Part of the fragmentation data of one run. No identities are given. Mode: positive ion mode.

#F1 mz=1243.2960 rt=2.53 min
<mz_values>633.1426 634.1460 331.0998 325.0363 635.1609 324.0294 634.0505</mz_values>
<intensity_values>999 309 153 30 28 27 12</intensity_values>

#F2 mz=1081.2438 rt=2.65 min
<mz_values>617.1476 618.1512 331.1064 676.7196 645.3450 501.8703 205.7871 487.0928 125.1619</mz_values>
<intensity_values>999 319 157 31 29 28 28 27 22</intensity_values>

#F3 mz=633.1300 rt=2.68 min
<mz_values>301.0706 633.1334 331.1043 287.0598 345.2493 583.3591 410.9336 299.0672</mz_values>
<intensity_values>999 524 166 158 46 41 40 35</intensity_values>

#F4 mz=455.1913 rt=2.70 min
<mz_values>455.1887 325.0312 207.1010 155.0334 163.0404 87.0453 310.6950 97.9743</mz_values>
<intensity_values>999 173 14 13 12 10 8 7</intensity_values>

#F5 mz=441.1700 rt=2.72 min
<mz_values>441.1718 397.1830 423.1703 289.0545 202.1102 123.1183 398.1922 87.0453 355.1788 379.1763 172.0991 193.1224 97.0296 227.1793</mz_values>
<intensity_values>999 453 146 83 82 76 68 68 66 61 56 53 46 45</intensity_values>

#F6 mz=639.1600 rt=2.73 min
<mz_values>331.0811 303.0497 332.0844 304.0532 287.0557 331.0449 85.0290 315.0504 127.0394 331.0252 317.0699 333.0925 507.1262 97.0297</mz_values>
<intensity_values>999 410 222 79 68 51 50 44 41 38 34 32 27 24</intensity_values>

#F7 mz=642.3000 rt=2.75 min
<mz_values>427.1959 428.2000 289.1435 307.1536 445.2064 261.1527 335.1547 325.1696 207.1413 209.0840 353.1659 333.0891 336.1571 171.1184</mz_values>
<intensity_values>999 241 182 182 182 132 115 85 80 76 76 31 30 29</intensity_values>

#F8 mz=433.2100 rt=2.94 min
<mz_values>155.0702 433.2070 173.0810 303.0551 111.0442 217.1099 389.1805 156.0761 83.0506 127.0771 181.0519 161.1341 81.0710 219.1766</mz_values>
<intensity_values>999 342 173 153 140 126 95 73 68 61 57 52 33 29</intensity_values>

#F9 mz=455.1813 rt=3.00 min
<mz_values>455.1861 293.1718 191.1431 133.1014 294.1796 137.0980 209.1561 232.0735 151.1135 87.0454 114.0925 107.0870 149.1340 201.1157</mz_values>
<intensity_values>999 329 119 93 76 65 63 27 25 20 20 19 18 16</intensity_values>

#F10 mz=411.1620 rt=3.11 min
<mz_values>411.1616 117.0558 85.0294 114.0925 123.1178 81.0710 89.0610 99.0450 245.7750 198.9173 297.9380 78.9436</mz_values>
<intensity_values>999 43 31 30 27 25 22 22 20 20 20 17</intensity_values>

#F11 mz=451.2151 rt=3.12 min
<mz_values>155.0702 173.0808 217.1072 433.2058 111.0457 89.0611 218.1135 156.0756 434.2177 271.1945 261.1373 129.0559 389.1845 174.0858</mz_values>
<intensity_values>999 907 850 341 298 140 133 126 125 113 108 90 89 85</intensity_values>

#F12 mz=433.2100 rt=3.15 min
<mz_values>155.0702 433.2161 173.0807 217.1069 111.0442 156.0737 133.0875 89.0611 389.1862 129.0563 83.0507 127.0764 202.1084 303.0525</mz_values>
<intensity_values>999 281 208 161 157 111 75 75 70 64 61 47 46 40</intensity_values>

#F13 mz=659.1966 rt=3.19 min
<mz_values>331.0808 497.1475 332.0841 329.0645 498.1517 315.0499 331.0436 316.0619 153.0197 85.0294 330.0744 151.0407 241.0519 270.0550</mz_values>
<intensity_values>999 220 195 109 85 57 50 35 17 17 16 14 11 11</intensity_values>

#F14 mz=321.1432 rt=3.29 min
<mz_values>321.1425 146.9816 202.1104 123.1182 221.0580 203.0474 81.0712 143.0959 198.9701 84.0821 145.0506 216.9815 203.1111 173.0830</mz_values>
<intensity_values>999 620 260 190 150 149 136 135 109 57 51 49 45 42</intensity_values>

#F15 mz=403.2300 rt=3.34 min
<mz_values>403.2309 331.2090 202.1100 123.1185 332.2176 81.0710 84.0820 143.0956 87.0452 362.2395 273.2462 107.0866 182.8438 231.7324</mz_values>
<intensity_values>999 637 186 160 123 79 70 42 40 37 35 35 32 32</intensity_values>

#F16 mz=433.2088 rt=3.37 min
<mz_values>155.0702 433.2082 173.0810 111.0457 217.1070 156.0759 389.1800 83.0506 202.1104 127.0771 303.0545 123.1186 129.0561 101.0609</mz_values>
<intensity_values>999 318 208 158 145 126 91 79 71 63 60 57 28 27</intensity_values>

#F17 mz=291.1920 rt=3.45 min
<mz_values>172.0993 186.1125 87.0455 101.0612 123.1184 202.1070 81.0712 143.0961 173.1020 84.0455 145.0514 95.0867 187.1174 216.1246</mz_values>
<intensity_values>999 736 583 456 220 202 153 142 111 64 50 49 48 47</intensity_values>

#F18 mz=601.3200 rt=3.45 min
<mz_values>601.3192 215.1279 89.0610 259.1588 494.2254 303.1816 287.8811 469.9760 411.4573 328.8721</mz_values>
<intensity_values>999 222 37 31 27 25 24 23 22 21</intensity_values>

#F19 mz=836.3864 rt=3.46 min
<mz_values>527.2784 528.2818 674.3315 356.1891 458.2068 168.0842 275.2006 270.1030 599.3007 424.2583 231.0470 509.2797 656.3337 338.1837</mz_values>
<intensity_values>999 359 235 232 196 130 123 123 104 93 93 91 90 89</intensity_values>

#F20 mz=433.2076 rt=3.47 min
<mz_values>155.0702 433.2068 331.0809 173.0833 217.1103 111.0444 389.1812 156.0757 123.1183 83.0503 127.0763 87.0452 81.0711 151.0392</mz_values>
<intensity_values>999 299 267 171 138 124 94 90 61 58 28 24 22 21</intensity_values>

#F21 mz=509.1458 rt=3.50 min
<mz_values>355.0807 137.0615 356.0850 509.1527 491.1308 289.0570 340.0630 492.1407 355.0396 295.0629 322.0513 133.0875 339.0549 367.0848</mz_values>
<intensity_values>999 314 261 193 185 119 96 63 50 43 36 34 30 29</intensity_values>

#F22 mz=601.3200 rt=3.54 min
<mz_values>601.3199 89.0611 133.0872 87.0452 516.1023 531.2480 131.0350 207.7829 466.2708 79.0556 89.0565 186.2333</mz_values>
<intensity_values>999 252 70 56 53 50 50 47 45 42 41 40</intensity_values>

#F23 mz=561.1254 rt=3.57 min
<mz_values>561.1238 331.0810 284.0680 299.0545 332.0865 501.1023 315.0552 329.0709 330.0786 89.0609 316.0611 133.0872 312.0678 93.0713</mz_values>
<intensity_values>999 610 192 172 131 126 97 94 87 83 40 34 28 22</intensity_values>

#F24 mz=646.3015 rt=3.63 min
<mz_values>499.2468 364.1934 500.2499 179.0486 467.2213 162.0219 321.1517 76.0222 233.0586 81.0705 289.1795 346.1832 396.2204 231.0471</mz_values>
<intensity_values>999 441 372 342 341 311 185 183 178 176 166 158 155 119</intensity_values>

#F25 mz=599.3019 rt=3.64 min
<mz_values>599.3035 515.2103 147.0448 516.2202 89.0607 87.0453 437.2610 133.0871 528.4128 303.0250 196.0027 479.8841 291.7196</mz_values>
<intensity_values>999 173 59 45 36 30 27 24 23 20 20 20 19</intensity_values>

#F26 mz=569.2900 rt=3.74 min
<mz_values>569.2930 89.0611 133.0874 483.2274 147.0456 331.0878 87.0453 499.2677 124.0815 469.3445 102.0691 177.1116</mz_values>
<intensity_values>999 146 89 51 47 28 26 25 25 24 23 23</intensity_values>

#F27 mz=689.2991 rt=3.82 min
<mz_values>689.2985 349.2369 275.2003 89.0609 331.0846 349.1956 145.1026 257.1931 561.2596 133.1025 131.0861 81.0711 591.4244 133.0876</mz_values>
<intensity_values>999 133 75 10 10 9 8 7 7 6 6 6 6 6</intensity_values>

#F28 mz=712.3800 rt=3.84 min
<mz_values>217.1108 155.0707 433.2146 173.0833 147.0457 551.2930 573.4971 649.3130 131.0503 161.8296 202.8569 94.8575</mz_values>
<intensity_values>999 941 668 459 446 442 174 154 117 105 99 97</intensity_values>

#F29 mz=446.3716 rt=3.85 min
<mz_values>446.3718 177.0548 178.0579 149.0597 119.0872 145.0286 135.0821 146.0332 179.0626 81.0710 111.0457 151.0770 129.0563 99.0456</mz_values>
<intensity_values>999 439 305 179 156 148 91 47 34 34 32 28 25 25</intensity_values>

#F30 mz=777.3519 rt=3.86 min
<mz_values>777.3513 219.0799 553.0478 463.0970 450.5410 89.0608 655.9211 423.6978 165.0695 463.1747 215.0021</mz_values>
<intensity_values>999 17 16 15 14 14 13 13 13 12 12</intensity_values>

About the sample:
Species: Zea mays
Instrument: Q-Exactive
Sample: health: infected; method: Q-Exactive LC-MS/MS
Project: 3D-Maize I
Repository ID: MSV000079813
